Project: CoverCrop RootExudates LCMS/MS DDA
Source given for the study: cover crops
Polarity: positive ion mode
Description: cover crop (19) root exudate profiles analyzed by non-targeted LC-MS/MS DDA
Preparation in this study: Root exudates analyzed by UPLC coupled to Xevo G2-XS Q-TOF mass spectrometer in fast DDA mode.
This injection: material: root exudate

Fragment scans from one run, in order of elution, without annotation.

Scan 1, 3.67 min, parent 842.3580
strong (>30%): 842.3619
medium (5-30%): 495.2073 566.2630 610.2197 711.2709
weak (<5%): 376.1233 477.2072 567.2526 611.2182 643.3051 667.7325 778.3807 824.3408 825.3427

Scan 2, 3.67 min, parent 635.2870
strong (>30%): 194.0491 211.0277 271.1609 293.1288 339.2113 340.1609 370.0949 535.3536 536.2219 536.2418 556.2591 575.2016 592.2628 619.1375

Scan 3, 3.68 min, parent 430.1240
strong (>30%): 107.0484 179.0706 205.0504 234.0775 271.1183 276.0868 294.0936 294.1062 295.0995 323.0940 394.2729 412.1499 412.2288
medium (5-30%): 142.0867

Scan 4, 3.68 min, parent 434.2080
strong (>30%): 142.0865
medium (5-30%): 120.0833 127.0817 142.0959 143.0933 202.1062 251.0650 264.1466 272.0681 306.1318 346.1571 374.2300 391.1921 418.1751

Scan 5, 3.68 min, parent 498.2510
strong (>30%): 80.0576 149.0624 176.0892 184.0759 201.0697 221.1278 240.1253 296.2014 321.1802 336.1815 337.1756 365.1898 452.2781 456.2995

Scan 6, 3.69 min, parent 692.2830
strong (>30%): 356.1623 357.1660 692.2916
medium (5-30%): 541.7758 660.2626 661.2756 675.2444
weak (<5%): 187.1105 324.1371 449.1907 519.2094 537.1033 600.2480 649.4313

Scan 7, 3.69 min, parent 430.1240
strong (>30%): 107.0495 205.0520 276.0891 294.0957 295.1020 323.0820 341.0996 412.1439
medium (5-30%): 163.0397 267.1057 295.0895 323.0982 412.2402 413.1489

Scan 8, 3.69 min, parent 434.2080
strong (>30%): 142.0863 375.2146
medium (5-30%): 120.0843 143.0942 168.0807 203.1123 233.0704 272.0609 285.0393 335.1805 389.1985 416.2472 417.0879 417.2625

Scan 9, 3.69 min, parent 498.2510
strong (>30%): 104.1069 120.0795 172.0689 175.0763 184.0739 185.0809 240.1475 337.1711 364.8204 429.1642 452.2691 452.2873 454.2772 480.2714

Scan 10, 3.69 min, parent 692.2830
strong (>30%): 356.1618 357.1664
medium (5-30%): 159.0725 166.1164 178.0929 285.1858 319.1407 356.1815 357.1878 469.2588 612.2601 649.2581 660.2709 689.1136

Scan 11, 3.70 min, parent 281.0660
strong (>30%): 138.0586 140.0726 149.0183 164.1145 200.0777 236.1643
medium (5-30%): 125.0975 129.0732 134.1037 144.0493 154.0613 202.0531 219.1489 220.1691

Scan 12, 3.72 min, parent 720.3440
strong (>30%): 196.0888 347.0929 383.1855 488.2350 525.7503 534.9196 548.2755 582.2742 582.7739 582.7964 590.7756 632.3151 661.3243 702.6399

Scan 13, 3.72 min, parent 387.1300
strong (>30%): 120.0800 146.0628 161.0601 204.0678
medium (5-30%): 97.0392 97.0442 109.0723 138.0972 193.1245 230.0543 243.0713 273.1607 318.6981 351.1642

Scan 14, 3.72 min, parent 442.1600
strong (>30%): 163.1104 217.0974 241.0759 245.1021 260.1279 265.1439 283.1547 301.1638 322.1258 322.1434
medium (5-30%): 252.1016 265.0819 265.0916 396.0315

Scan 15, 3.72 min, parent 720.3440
strong (>30%): 177.0840 218.0530 235.1548 312.1546 347.1029 395.1391 488.2342 547.9938 561.2561 582.7722 631.8201 675.3279 703.3470 704.2705

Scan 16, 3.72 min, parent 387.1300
strong (>30%): 97.0414 120.0809 146.0597 146.0655 161.0603 204.0638
medium (5-30%): 121.0813 128.0421 128.0524 151.0955 178.0877 196.1078 204.0753 272.1390

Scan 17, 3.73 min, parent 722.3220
strong (>30%): 215.1469 228.1256 253.0486 360.1484 362.1895 418.7509 472.0198 472.6876 506.2428 513.2708 553.5657 665.8315 678.2859 678.3162

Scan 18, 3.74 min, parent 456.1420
strong (>30%): 84.0868 155.0842 172.0729 199.1122 211.1193 212.1533 215.1474 219.0710 229.1312 276.0837 336.1011 336.1116 336.1273 438.1807

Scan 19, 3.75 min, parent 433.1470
strong (>30%): 271.0612
medium (5-30%): 142.0839 272.0645
weak (<5%): 129.1031 162.0225 201.1024 268.1615 271.0931 281.1881 287.0340 304.1023 345.1239 386.1756 387.2044

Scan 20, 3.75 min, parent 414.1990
strong (>30%): 104.1072 184.0750
medium (5-30%): 86.0922 104.1143 163.0858 212.0844 230.0907 270.9984 301.0486 312.1737 312.1920 368.1739 374.0266 397.2328

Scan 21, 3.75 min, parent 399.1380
strong (>30%): 99.0465 100.1111 111.0549 142.1216 152.1594 213.1618 219.1027 252.1464 255.2056 327.1110 339.1978 341.2427 355.0938 356.1136

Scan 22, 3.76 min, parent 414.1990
strong (>30%): 104.1064 184.0743
medium (5-30%): 86.0970 156.0759 163.0424 203.1344 206.0678 218.1553 339.1604 354.1330 373.1182 378.2301 396.2317 414.1998

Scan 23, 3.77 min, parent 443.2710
strong (>30%): 86.0969 156.1150 175.1190 271.1771
medium (5-30%): 70.0662 86.1043 115.0861 116.0805 128.1035 128.1107 158.0944 176.1333 226.1599 272.1798

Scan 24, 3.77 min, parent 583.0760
strong (>30%): 311.0317
medium (5-30%): 184.0737 267.0399 280.1898 311.0555 312.0294 329.0396 329.0540
weak (<5%): 138.0408 258.1263 401.1864 534.6274 539.2885 566.1256

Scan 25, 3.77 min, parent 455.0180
strong (>30%): 292.0348 293.0427
medium (5-30%): 152.1087 162.1008 181.1136 204.0625 228.1386 293.1867 294.9652 334.1275 366.9706 383.1564 393.1450 411.1765

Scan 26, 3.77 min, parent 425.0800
strong (>30%): 120.0887 150.1020 160.0626 182.1262 186.1260 244.1393 251.0190 287.0654 297.1445 362.1884 363.1018 379.1184 408.1859 408.2103

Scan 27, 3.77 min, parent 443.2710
strong (>30%): 86.0968 156.1109 175.1198 271.1781
medium (5-30%): 86.1038 115.0910 116.0716 128.1102 130.1015 156.1223 158.0918 158.1014 228.1747 272.1812

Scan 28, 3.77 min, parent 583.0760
strong (>30%): 311.0324
medium (5-30%): 104.1170 184.0748 215.1343 253.1276 259.0464 351.1752 351.2029 507.2741 523.2632 524.2754 552.6862
weak (<5%): 245.2395 565.2040

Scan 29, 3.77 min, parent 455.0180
strong (>30%): 185.0387 185.0492 293.0365 293.0495 293.1881
medium (5-30%): 120.0862 181.1261 207.0651 272.2329 284.2294 285.0708 323.6532 338.2196 419.1359

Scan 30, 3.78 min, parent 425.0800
strong (>30%): 96.0882 120.0745 167.0469 255.0630 264.1757 299.1392 308.0875 327.1587 334.6586 363.1911 379.0794 380.1933 407.1644 408.2029

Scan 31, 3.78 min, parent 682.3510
strong (>30%): 358.2584 520.3139
medium (5-30%): 121.0345 291.0895 359.2741 456.2634 457.3008 521.3171 521.3359 535.3276 544.0922 550.0535 551.1827 651.2375

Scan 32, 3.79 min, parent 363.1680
strong (>30%): 109.0780 127.0386 136.0621 136.0688 158.0777 204.0965 210.1169 273.0918 282.1375 289.1150 290.1309 303.2075 345.1384 346.2212

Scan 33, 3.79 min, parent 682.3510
strong (>30%): 520.3154 521.3176
medium (5-30%): 217.1237 278.0746 358.2477 358.2599 358.2708 359.1544 388.9753 402.1325 407.0830 440.2479 540.1677 667.1896

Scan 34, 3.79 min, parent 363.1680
strong (>30%): 130.0531 136.0811 154.0851 232.1103 282.1359 303.2126 308.2270 314.1204 321.1137 345.1466 346.1486 346.1928 346.2122 349.0916

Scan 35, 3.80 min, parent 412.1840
strong (>30%): 104.1076 184.0751
medium (5-30%): 135.1189 136.0789 158.1028 161.0920 164.0825 175.0702 175.1153 210.1555 244.1564 277.0375 367.0902 394.2158

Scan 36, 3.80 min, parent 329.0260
strong (>30%): 257.0824 270.1903
medium (5-30%): 115.0576 131.0857 189.0926 199.0459 215.1212 241.0635 243.0360 252.1736 258.0977 279.1118 284.1680 311.0922

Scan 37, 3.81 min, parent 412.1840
strong (>30%): 104.1060 184.0747
medium (5-30%): 86.0928 93.0740 104.1113 166.0895 185.0733 203.0597 307.0611 337.1647 338.2291 369.1521 394.2038 395.1682

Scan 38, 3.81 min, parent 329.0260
strong (>30%): 147.0817 203.0745 257.0823 270.1881
medium (5-30%): 91.0619 120.0908 123.0408 123.0474 124.0724 135.0517 258.0855 265.0472 297.0978 314.0963

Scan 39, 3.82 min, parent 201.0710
strong (>30%): 130.0702 132.0817 142.0632 159.0971
medium (5-30%): 77.0403 115.0533 117.0579 128.0623 130.0614 131.0703 156.0794 158.0883 159.0888 186.1029

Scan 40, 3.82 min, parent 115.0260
strong (>30%): 89.0355 89.0413
medium (5-30%): 62.0140 63.0135 65.0353 65.0411 74.0161 89.0294 90.0476 113.0361

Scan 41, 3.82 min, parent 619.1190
strong (>30%): 241.0631 243.1376 443.1486 457.2729 461.2621 489.1440 531.1509
medium (5-30%): 235.1174 242.0750 286.0505 321.1352 337.1678 543.2866 597.7626

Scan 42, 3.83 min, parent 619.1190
strong (>30%): 197.0613 241.0649 241.0744 312.0846 365.1956 368.8363 444.2844 447.1465 487.1814 500.1551 531.1565 591.4062 593.3265 601.3000

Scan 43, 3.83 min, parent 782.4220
strong (>30%): 538.3215 782.4295
medium (5-30%): 473.2237 539.3290
weak (<5%): 211.1483 245.1129 374.1528 439.2488 584.0410 619.2141 649.3306 658.2980 669.3229 747.7993

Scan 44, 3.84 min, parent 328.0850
strong (>30%): 296.0920 313.0938
medium (5-30%): 106.1073 119.0490 121.0906 135.0489 136.0766 142.0843 153.0483 268.1040 269.1068 285.0959 292.1915 314.0968

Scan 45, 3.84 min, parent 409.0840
strong (>30%): 120.0814 126.0606 149.0208 172.0739 392.1710
medium (5-30%): 108.0868 117.0705 128.0363 156.0734 207.0563 249.0809 321.1698 374.1940 392.1872

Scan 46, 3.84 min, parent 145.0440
strong (>30%): 128.0498
medium (5-30%): 75.0262 77.0370 77.0429 91.0535 101.0370 101.0455 102.0417 115.0539 117.0614 127.0558 127.0660 129.0609 130.0689

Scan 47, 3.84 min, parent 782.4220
strong (>30%): 782.4335
medium (5-30%): 538.3168 538.3475 539.3362
weak (<5%): 148.0624 183.1525 245.1094 439.2587 473.2361 539.3240 540.2726 556.6298 641.8037 747.2472

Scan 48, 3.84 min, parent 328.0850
strong (>30%): 313.0945
medium (5-30%): 121.0899 136.0753 137.0853 142.0879 268.1003 269.1057 296.0823 296.0944 313.1089 314.0985
weak (<5%): 124.0755 269.0924 311.1688

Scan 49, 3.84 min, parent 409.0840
strong (>30%): 126.0541 127.0920 131.0901 137.0585 149.0232 155.1221 208.1335 259.0970 262.0835 274.1773 293.1318 374.1546 391.2275 392.1786

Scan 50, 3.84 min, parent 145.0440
strong (>30%): 101.0388 128.0500
medium (5-30%): 77.0368 91.0507 91.0582 115.0541 118.0727 127.0540
weak (<5%): 102.0383 102.0447 116.0580 117.0569 117.0681 129.0517

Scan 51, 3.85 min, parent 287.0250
strong (>30%): 137.0610 153.0193 163.0383 165.0172 165.0266 185.0611 213.0494 213.0580 258.0550 259.0620 269.0463
medium (5-30%): 121.0302 172.0736 241.0554

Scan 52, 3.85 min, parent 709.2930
strong (>30%): 120.0794 205.0862 277.1172 316.1146 376.1816 376.2017 406.1632 477.2376 481.2048 505.2211 634.2634
medium (5-30%): 187.0686 201.1243 229.1225

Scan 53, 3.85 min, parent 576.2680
strong (>30%): 314.1014 332.1056
medium (5-30%): 199.0677 199.0771 201.1215 201.1307 217.0853 229.1180 245.1850 268.1344 315.1059 332.1206 417.1958 476.1195

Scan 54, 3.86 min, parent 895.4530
strong (>30%): 679.3807 680.3790
medium (5-30%): 389.1969 555.7841 601.2803 681.4104 723.3437 750.8887 752.3616 758.3368 776.4238 787.4152 859.3857 893.4555

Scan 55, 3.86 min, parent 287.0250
strong (>30%): 121.0314 137.0240 137.0606 147.0411 153.0205 163.0415 165.0196 213.0584 231.0667 241.0499 269.0536
medium (5-30%): 137.0677 185.0573 258.0479

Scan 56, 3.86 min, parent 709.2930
strong (>30%): 187.0742 277.1222 376.1870 505.2265 505.2437
medium (5-30%): 201.1265 205.0778 229.1191 316.1141 334.1267 376.1752 481.1967 634.2849 635.2692

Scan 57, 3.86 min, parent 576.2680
strong (>30%): 314.0992 332.1096
medium (5-30%): 189.0858 199.0736 201.1255 202.1209 229.1215 314.1342 315.0988 333.1021 333.1162 417.1942 418.2162 445.2018

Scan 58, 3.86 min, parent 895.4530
strong (>30%): 679.3724 786.9219
medium (5-30%): 148.0586 304.1123 679.4163 680.3763 701.3473 712.8708 750.8764 751.3790 786.4106 821.9552 839.4398 895.4432

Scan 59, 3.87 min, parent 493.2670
strong (>30%): 104.1066 277.1262 278.1924 379.2704
medium (5-30%): 105.1197 152.0472 184.0707 223.1050 247.1321 379.2950 388.1234 450.1263 465.1208 475.2662

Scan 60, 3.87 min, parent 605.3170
strong (>30%): 147.1147 148.0658 152.0368 187.0674 246.1865 289.1306 296.1492 309.1683 313.0804 381.0695 444.1641 496.8067 526.2861 574.7561

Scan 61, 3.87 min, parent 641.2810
strong (>30%): 317.0682
medium (5-30%): 139.0387 210.0821 318.0761 382.1438 405.0688 541.1074 552.8000 563.1107 580.2585 581.2427 588.1728 596.3467 607.1739

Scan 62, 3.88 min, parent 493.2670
strong (>30%): 104.1074 254.1272 379.2701
medium (5-30%): 142.1288 145.0743 172.1428 184.0719 184.0821 219.1639 320.1000 358.0609 376.1871 380.2737 461.0507

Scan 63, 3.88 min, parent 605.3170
strong (>30%): 109.0674 147.1175 163.0833 227.1028 230.1102 392.1796 393.0675 409.1125 460.2366 491.1981 525.2811 545.2234 561.2628 588.2910

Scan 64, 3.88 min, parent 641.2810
strong (>30%): 317.0652 317.0778
medium (5-30%): 171.0860 251.8160 287.1292 306.2360 318.0625 421.1707 438.2345 466.2632 489.1123 597.4692 611.2264 624.2511

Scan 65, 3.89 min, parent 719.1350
strong (>30%): 675.1556
medium (5-30%): 137.0689 263.0901 353.1346 389.1086 433.0849 546.1434 557.1574 557.2431 587.3464 588.1600 600.2906 676.1528 693.4009

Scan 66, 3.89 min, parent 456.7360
strong (>30%): 70.0680 136.0593 142.0924 175.1296 184.0776 214.1766 228.1685 287.1556 293.2068 396.2278 414.2481 439.2014 439.2559 439.2789

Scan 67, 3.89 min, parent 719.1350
strong (>30%): 120.0887 485.3469 548.6348 675.1369 675.1602 676.1658 703.2558
medium (5-30%): 243.1373 319.1318 370.1773 396.0942 433.0908 641.1602 644.3242

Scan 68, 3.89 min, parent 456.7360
strong (>30%): 86.0952 100.0803 129.0427 165.0959 166.0915 218.1220 263.1699 295.1525 304.1992 313.1221 318.1268 358.2281 400.2169 439.1072

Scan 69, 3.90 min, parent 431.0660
strong (>30%): 177.0348 218.0347 253.0491 254.0581 285.0232
medium (5-30%): 92.0181 130.0515 131.0428 131.0518 162.0266 215.0704 243.0631 255.0701 328.0691

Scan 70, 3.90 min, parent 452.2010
strong (>30%): 184.0755
medium (5-30%): 70.0624 104.1076 143.0502 152.1112 203.0348 219.8545 221.0791 221.0921 223.1417 233.0284 354.1187 356.1132 434.2250

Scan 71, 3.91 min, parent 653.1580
strong (>30%): 287.0570
medium (5-30%): 109.0279 127.0391 205.0729 288.0592
weak (<5%): 109.0350 110.0402 169.0477 187.0618 259.0927 506.2403

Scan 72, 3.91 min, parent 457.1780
strong (>30%): 72.0839 86.0973 131.0811 210.1425 215.1525 227.1335 259.1092 277.1173 294.0415 295.1554 368.2134 384.1689 396.6756 439.2049

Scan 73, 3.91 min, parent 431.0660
strong (>30%): 130.0494 177.0334 215.0725 253.0496 254.0572 254.0698 285.0133 285.0243 321.0528
medium (5-30%): 131.0521 151.0852 218.0251 255.0568 285.0348

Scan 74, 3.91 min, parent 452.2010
strong (>30%): 104.1104 184.0719 221.0788
medium (5-30%): 70.0679 129.0634 173.1396 184.0814 233.0286 243.1396 333.1019 393.1725 411.1841 429.1999 439.2860

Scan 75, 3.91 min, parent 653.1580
strong (>30%): 287.0539
medium (5-30%): 109.0291 127.0406 127.0462 187.0599 205.0658 205.0744 288.0552 518.3637
weak (<5%): 120.0780 229.1237 367.1393 424.1770 432.1234

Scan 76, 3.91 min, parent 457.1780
strong (>30%): 122.0418 188.0780 227.2058 233.1473 239.1236 277.1064 317.1770 347.1463 413.2111 417.0532 439.1912 439.2363 440.2708 457.1746

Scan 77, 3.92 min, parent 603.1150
strong (>30%): 317.0851
medium (5-30%): 318.0839
weak (<5%): 286.9962 309.0288 310.0627 311.1045 356.1193 373.1437 424.2462 441.2838 464.6834 565.5941 585.2608 586.2264

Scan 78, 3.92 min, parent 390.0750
strong (>30%): 147.0450 269.0817
medium (5-30%): 147.0558 270.0793 270.0948
weak (<5%): 128.0479 135.0436 138.0574 138.0741 253.0413 253.0543 254.0545 282.1819

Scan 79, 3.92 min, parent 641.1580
strong (>30%): 317.0658
medium (5-30%): 318.0716
weak (<5%): 145.0531

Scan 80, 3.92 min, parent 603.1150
strong (>30%): 317.0866
medium (5-30%): 318.0950 423.2563 441.2638
weak (<5%): 112.1140 185.0461 229.1622 309.0363 318.0791 463.5442 475.1120 500.1305 541.2305 585.2617

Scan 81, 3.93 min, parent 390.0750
strong (>30%): 269.0820
medium (5-30%): 147.0419 147.0508 270.0849
weak (<5%): 85.0679 118.0223 120.0827 258.1071 301.0518 301.1207 315.1385 355.1419 372.2322 372.2581

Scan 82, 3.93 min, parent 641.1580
strong (>30%): 317.0654
medium (5-30%): 318.0704
weak (<5%): 145.0507

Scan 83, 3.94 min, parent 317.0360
strong (>30%): 302.0442
medium (5-30%): 114.0637 153.0171 153.0292 190.0694 229.0484 230.0542 236.1377 257.0397 257.0501 273.0396 274.0479 285.0421 303.0455

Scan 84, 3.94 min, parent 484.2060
strong (>30%): 104.1076 184.0753
medium (5-30%): 114.0909 227.1790 228.1639 466.2090
weak (<5%): 105.1131 183.0760 185.0817 210.1474 322.2536 341.2429 355.2328 467.3374

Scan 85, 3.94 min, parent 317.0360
strong (>30%): 274.0473 285.0455 302.0369 302.0541
medium (5-30%): 139.0407 153.0238 183.0765 187.0844 201.1063 210.0924 228.0411 229.0506 257.0470 285.0359

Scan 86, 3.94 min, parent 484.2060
strong (>30%): 104.1087 184.0743
medium (5-30%): 114.0928 227.1752 241.1582 466.2344
weak (<5%): 105.1137 228.1575 337.2100 341.2445 354.2455 466.2196 466.2991 467.2214

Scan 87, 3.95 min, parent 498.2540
strong (>30%): 452.2802 498.2480
medium (5-30%): 120.0798 133.0892 162.0462 179.1581 184.0765 384.1310 406.2249 426.1094 438.2191 453.1788 455.2074 481.2051

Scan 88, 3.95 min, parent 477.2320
strong (>30%): 86.0949 199.0753 227.0652 283.1200 289.1897 342.1667 343.1329 477.2266
medium (5-30%): 152.0784 221.1297 285.0441 322.2072 377.1777 434.1124

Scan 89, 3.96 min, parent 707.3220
strong (>30%): 221.1298 231.0985 249.1234
medium (5-30%): 231.1101 293.1159 300.1131 346.1344 440.1549 477.2326 519.1760 605.2382 633.8431 690.2754 707.3274

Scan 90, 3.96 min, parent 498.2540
strong (>30%): 114.0972 183.1175 215.1421 452.2712 452.2896 453.2849 481.1796
medium (5-30%): 85.0299 104.1096 185.0901 367.1423 408.1228 432.2480 454.2939

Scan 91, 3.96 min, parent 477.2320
strong (>30%): 460.3257 477.2289
medium (5-30%): 193.0724 198.0345 215.1167 276.1353 281.1094 298.1062 317.1442 336.1477 340.1140 343.0742 348.0815 417.2172
